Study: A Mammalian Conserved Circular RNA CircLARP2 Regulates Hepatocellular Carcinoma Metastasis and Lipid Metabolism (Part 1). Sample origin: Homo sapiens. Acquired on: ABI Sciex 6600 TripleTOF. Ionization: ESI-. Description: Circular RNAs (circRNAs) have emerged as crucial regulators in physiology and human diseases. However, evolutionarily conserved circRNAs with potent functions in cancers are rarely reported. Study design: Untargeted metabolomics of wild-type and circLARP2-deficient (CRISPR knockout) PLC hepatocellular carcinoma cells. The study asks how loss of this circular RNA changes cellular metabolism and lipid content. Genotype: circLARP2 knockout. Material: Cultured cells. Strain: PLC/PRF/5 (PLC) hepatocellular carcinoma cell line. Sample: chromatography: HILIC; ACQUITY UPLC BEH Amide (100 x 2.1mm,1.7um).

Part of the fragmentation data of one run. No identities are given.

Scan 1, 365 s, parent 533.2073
392.159=1.00, 171.073=0.75, 414.152=0.50, 118.046=0.25
158.093=0.25, 344.153=0.25, 414.166=0.25

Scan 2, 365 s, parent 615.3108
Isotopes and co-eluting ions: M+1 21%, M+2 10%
571.275=1.00, 572.273=0.21, 145.061=0.11, 171.069=0.11
371.193=0.11, 392.162=0.11, 482.234=0.11, 571.023=0.11

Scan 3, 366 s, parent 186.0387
74.027=1.00, 104.030=0.31

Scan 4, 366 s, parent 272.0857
127.051=1.00, 104.033=0.55, 74.025=0.41, 128.037=0.41
145.057=0.41, 61.990=0.20, 109.044=0.20, 41.997=0.10

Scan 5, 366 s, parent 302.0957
131.045=1.00, 74.030=0.37, 87.056=0.25, 104.039=0.25
113.038=0.25, 145.059=0.25, 175.069=0.25, 42.998=0.12
74.021=0.12, 127.048=0.12, 145.064=0.12

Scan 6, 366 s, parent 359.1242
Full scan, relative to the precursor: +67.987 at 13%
272.095=1.00, 59.014=0.50, 118.046=0.50, 154.061=0.50
195.043=0.50, 211.074=0.50, 272.079=0.50, 299.067=0.50

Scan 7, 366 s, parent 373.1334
59.015=1.00, 131.047=1.00, 175.073=1.00, 61.989=0.50
74.025=0.50, 104.034=0.50, 198.063=0.50, 272.083=0.50
272.100=0.50, 343.197=0.50

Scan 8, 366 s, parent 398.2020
398.201=1.00, 88.039=0.25, 114.016=0.25, 175.073=0.25
195.053=0.25, 354.204=0.25

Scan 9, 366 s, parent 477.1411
197.089=1.00, 418.188=0.60, 100.040=0.40, 119.035=0.40
135.033=0.40, 171.073=0.40, 392.167=0.40, 74.022=0.20
101.029=0.20, 118.051=0.20, 171.062=0.20, 179.084=0.20
256.119=0.20, 275.009=0.20, 290.089=0.20, 294.902=0.20
302.941=0.20, 313.987=0.20

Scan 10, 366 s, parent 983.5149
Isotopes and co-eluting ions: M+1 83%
983.501=1.00, 923.972=0.03

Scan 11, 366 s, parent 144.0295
99.934=1.00, 99.920=0.50

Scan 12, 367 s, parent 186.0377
74.027=1.00, 104.036=0.50

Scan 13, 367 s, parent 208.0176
120.973=1.00, 159.984=1.00

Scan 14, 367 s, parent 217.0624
59.016=1.00, 100.019=0.27, 130.030=0.20, 156.982=0.20
85.010=0.14, 115.017=0.14, 100.028=0.07, 156.989=0.07
157.119=0.07

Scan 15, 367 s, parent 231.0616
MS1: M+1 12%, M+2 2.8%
104.037=1.00, 74.024=0.82, 100.024=0.25, 43.002=0.08
61.990=0.05, 130.026=0.05, 73.027=0.03, 144.047=0.03

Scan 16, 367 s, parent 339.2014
118.053=1.00, 224.142=0.43, 74.022=0.28, 114.056=0.28
59.011=0.14, 127.047=0.14, 153.065=0.14, 155.090=0.14
219.055=0.14

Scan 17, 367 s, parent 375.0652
118.049=1.00, 59.013=0.50, 128.037=0.50, 224.129=0.50
290.084=0.50, 315.018=0.50

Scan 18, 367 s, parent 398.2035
88.040=1.00, 128.035=0.67, 184.103=0.67, 113.076=0.33
175.077=0.33, 186.122=0.33, 195.053=0.33, 265.168=0.33

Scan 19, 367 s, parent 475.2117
214.084=1.00, 372.182=1.00, 372.193=1.00, 402.201=0.67
71.016=0.33, 104.037=0.33, 113.022=0.33, 164.033=0.33
368.944=0.33, 393.158=0.33, 443.226=0.33

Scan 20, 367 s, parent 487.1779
179.054=1.00, 104.033=0.69, 119.038=0.61, 145.064=0.43
89.021=0.30, 113.026=0.16, 263.081=0.12, 71.016=0.08
74.026=0.08, 101.027=0.08, 109.039=0.08, 127.050=0.08
143.037=0.08, 149.044=0.08, 161.053=0.08, 185.054=0.08
221.062=0.08, 262.097=0.08

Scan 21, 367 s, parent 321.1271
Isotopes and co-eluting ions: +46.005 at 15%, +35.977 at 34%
58.030=1.00, 84.047=1.00, 59.015=0.67, 107.019=0.67
72.010=0.33, 78.041=0.33, 96.043=0.33, 104.032=0.33
114.053=0.33, 118.036=0.33, 118.049=0.33, 194.049=0.33
201.084=0.33

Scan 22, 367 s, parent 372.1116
42.005=1.00, 78.962=1.00, 125.043=1.00, 131.047=1.00
240.075=1.00, 59.009=0.50, 104.033=0.50, 113.034=0.50
128.032=0.50, 155.046=0.50, 208.015=0.50, 222.012=0.50
222.062=0.50, 245.067=0.50

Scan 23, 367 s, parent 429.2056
61.992=1.00, 118.057=1.00, 59.013=0.50, 74.021=0.50
87.016=0.50, 215.111=0.50, 309.084=0.50, 344.148=0.50
386.122=0.50

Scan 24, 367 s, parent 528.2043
179.056=1.00, 145.057=0.69, 161.043=0.34, 263.078=0.34
85.029=0.17, 89.020=0.17, 104.033=0.17, 113.029=0.17
118.048=0.17, 119.033=0.17, 131.045=0.17, 142.050=0.17
173.097=0.17, 175.064=0.17, 186.036=0.17, 341.025=0.17
343.041=0.17, 468.205=0.17

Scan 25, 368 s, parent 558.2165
175.073=1.00, 131.045=0.18, 145.057=0.18, 87.058=0.09
145.069=0.09, 175.049=0.09, 179.050=0.09

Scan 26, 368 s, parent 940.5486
940.549=1.00, 910.528=0.10, 175.066=0.05, 835.012=0.05
878.948=0.05, 910.545=0.05

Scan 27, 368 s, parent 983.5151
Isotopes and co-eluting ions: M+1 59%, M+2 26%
983.519=1.00, 940.536=0.10, 245.071=0.02, 260.090=0.02
550.936=0.02, 910.482=0.02, 923.468=0.02, 940.493=0.02

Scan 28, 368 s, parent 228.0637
78.961=1.00, 148.027=0.20, 79.960=0.10, 153.004=0.10
154.027=0.10, 61.988=0.05, 69.006=0.05, 75.942=0.05
79.951=0.05, 114.053=0.05

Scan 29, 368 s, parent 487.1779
104.033=1.00, 179.059=0.96, 119.039=0.38, 263.080=0.27
89.025=0.27, 145.059=0.15, 113.022=0.12, 161.048=0.12
221.070=0.12, 226.123=0.12, 74.025=0.07, 262.094=0.07
309.163=0.07, 59.013=0.05, 71.012=0.05, 101.022=0.05
127.046=0.05, 143.035=0.05

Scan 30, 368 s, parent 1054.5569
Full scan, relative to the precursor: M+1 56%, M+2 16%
1054.549=1.00, 1051.235=0.01, 1051.203=0.01
